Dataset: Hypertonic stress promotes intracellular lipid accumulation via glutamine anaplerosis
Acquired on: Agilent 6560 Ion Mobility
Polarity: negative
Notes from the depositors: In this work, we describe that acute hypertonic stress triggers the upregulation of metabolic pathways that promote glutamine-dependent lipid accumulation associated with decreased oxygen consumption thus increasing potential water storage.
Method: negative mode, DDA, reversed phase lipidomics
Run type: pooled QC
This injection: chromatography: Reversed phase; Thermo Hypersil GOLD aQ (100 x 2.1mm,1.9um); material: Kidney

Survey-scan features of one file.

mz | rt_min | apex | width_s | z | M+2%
503.014 | 21.29 | 4.0e3 | 17 | - | -
607.032 | 21.29 | 4.0e3 | 53 | - | -
573.032 | 21.29 | 3.8e3 | 10 | - | -
727.039 | 21.29 | 3.7e3 | 77 | - | -
859.052 | 21.29 | 3.6e3 | 119 | - | -
319.002 | 21.30 | 5.4e3 | 65 | - | -
371.010 | 21.30 | 5.2e3 | 36 | - | -
361.005 | 21.30 | 4.5e3 | 17 | - | -
431.014 | 21.30 | 4.2e3 | 111 | - | -
347.010 | 21.30 | 3.9e3 | 40 | - | -
699.038 | 21.30 | 3.6e3 | 47 | - | -
257.002 | 21.30 | 3.4e3 | 7 | - | -
226.998 | 21.30 | 3.3e3 | 5 | - | -
469.018 | 21.32 | 4.8e3 | 37 | - | -
593.032 | 21.32 | 4.3e3 | 21 | - | -
483.020 | 21.32 | 4.2e3 | 25 | - | -
367.012 | 21.32 | 3.9e3 | 19 | - | -
399.018 | 21.32 | 3.8e3 | 6 | - | -
485.011 | 21.32 | 3.7e3 | 4 | - | -
180.990 | 21.32 | 3.7e3 | 177 | - | -
719.040 | 21.32 | 3.7e3 | 73 | - | -
479.018 | 21.32 | 3.7e3 | 13 | - | -
244.985 | 21.32 | 3.5e3 | 17 | - | -
911.057 | 21.32 | 3.3e3 | 55 | - | -
749.044 | 21.32 | 3.6e3 | 121 | - | -
495.018 | 21.34 | 4.8e3 | 44 | - | -
613.031 | 21.34 | 4.2e3 | 17 | - | -
687.040 | 21.34 | 4.1e3 | 37 | - | -
743.044 | 21.34 | 3.8e3 | 38 | - | -
649.032 | 21.34 | 3.4e3 | 37 | - | -
527.019 | 21.35 | 3.8e3 | 10 | - | -
819.052 | 21.35 | 3.7e3 | 18 | - | -
693.036 | 21.37 | 4.7e3 | 130 | - | -
577.025 | 21.37 | 4.4e3 | 47 | - | -
575.029 | 21.37 | 4.1e3 | 109 | - | -
477.017 | 21.37 | 3.9e3 | 20 | - | -
705.039 | 21.37 | 3.9e3 | 99 | - | -
807.048 | 21.37 | 3.6e3 | 14 | - | -
947.058 | 21.37 | 3.5e3 | 117 | - | -
445.015 | 21.38 | 4.6e3 | 26 | - | -
375.007 | 21.38 | 4.2e3 | 12 | - | -
353.008 | 21.38 | 4.1e3 | 19 | - | -
244.993 | 21.38 | 4.1e3 | 7 | - | -
519.027 | 21.38 | 4.1e3 | 8 | - | -
461.014 | 21.38 | 4.0e3 | 14 | - | -
321.006 | 21.38 | 3.9e3 | 23 | - | -
659.032 | 21.38 | 3.9e3 | 28 | - | -
625.030 | 21.38 | 3.9e3 | 60 | - | -
665.035 | 21.38 | 3.8e3 | 25 | - | -
689.044 | 21.38 | 3.4e3 | 6 | - | -
637.028 | 21.38 | 3.4e3 | 5 | - | -
405.015 | 21.40 | 6.2e3 | 251 | - | -
515.013 | 21.40 | 4.2e3 | 8 | - | -
605.034 | 21.40 | 4.2e3 | 22 | - | -
329.005 | 21.40 | 3.8e3 | 32 | - | -
553.028 | 21.40 | 3.7e3 | 15 | - | -
467.012 | 21.40 | 3.6e3 | 5 | - | -
267.000 | 21.40 | 3.5e3 | 11 | - | -
739.046 | 21.40 | 3.4e3 | 50 | - | -
443.014 | 21.40 | 3.3e3 | 12 | - | -
327.004 | 21.40 | 3.3e3 | 14 | - | -
371.013 | 21.42 | 4.4e3 | 6 | - | -
286.998 | 21.42 | 4.3e3 | 7 | - | -
489.019 | 21.42 | 4.0e3 | 31 | - | -
209.003 | 21.42 | 3.8e3 | 148 | - | -
263.002 | 21.42 | 3.8e3 | 19 | - | -
815.045 | 21.42 | 3.3e3 | 15 | - | -
411.015 | 21.42 | 3.3e3 | 17 | - | -
953.063 | 21.42 | 3.3e3 | 23 | - | -
437.021 | 21.44 | 4.5e3 | 12 | - | -
276.992 | 21.44 | 4.1e3 | 8 | - | -
385.008 | 21.44 | 4.0e3 | 11 | - | -
525.019 | 21.44 | 4.0e3 | 7 | - | -
767.045 | 21.44 | 3.8e3 | 65 | - | -
903.056 | 21.44 | 3.6e3 | 133 | - | -
427.011 | 21.44 | 3.5e3 | 7 | - | -
645.029 | 21.45 | 4.1e3 | 29 | - | -
375.001 | 21.45 | 3.9e3 | 20 | - | -
625.039 | 21.47 | 4.1e3 | 11 | - | -
757.043 | 21.47 | 4.0e3 | 91 | - | -
527.026 | 21.47 | 3.7e3 | 8 | - | -
533.022 | 21.47 | 3.5e3 | 9 | - | -
335.009 | 21.48 | 3.5e3 | 10 | - | -
659.035 | 21.50 | 4.1e3 | 25 | - | -
619.029 | 21.50 | 4.0e3 | 54 | - | -
829.050 | 21.50 | 3.7e3 | 109 | - | -
707.045 | 21.50 | 3.5e3 | 17 | - | -
403.009 | 21.50 | 3.4e3 | 11 | - | -
615.028 | 21.50 | 3.3e3 | 4 | - | -
281.004 | 21.51 | 3.7e3 | 7 | - | -
569.027 | 21.53 | 4.6e3 | 129 | - | -
313.007 | 21.53 | 4.1e3 | 15 | - | -
907.057 | 21.53 | 3.4e3 | 69 | - | -
359.000 | 21.55 | 5.0e3 | 6 | - | -
369.005 | 21.55 | 4.5e3 | 21 | - | -
413.011 | 21.55 | 4.1e3 | 86 | - | -
837.050 | 21.55 | 3.7e3 | 115 | - | -
729.043 | 21.55 | 3.6e3 | 34 | - | -
244.984 | 21.55 | 3.5e3 | 13 | - | -
252.991 | 21.55 | 3.5e3 | 43 | - | -
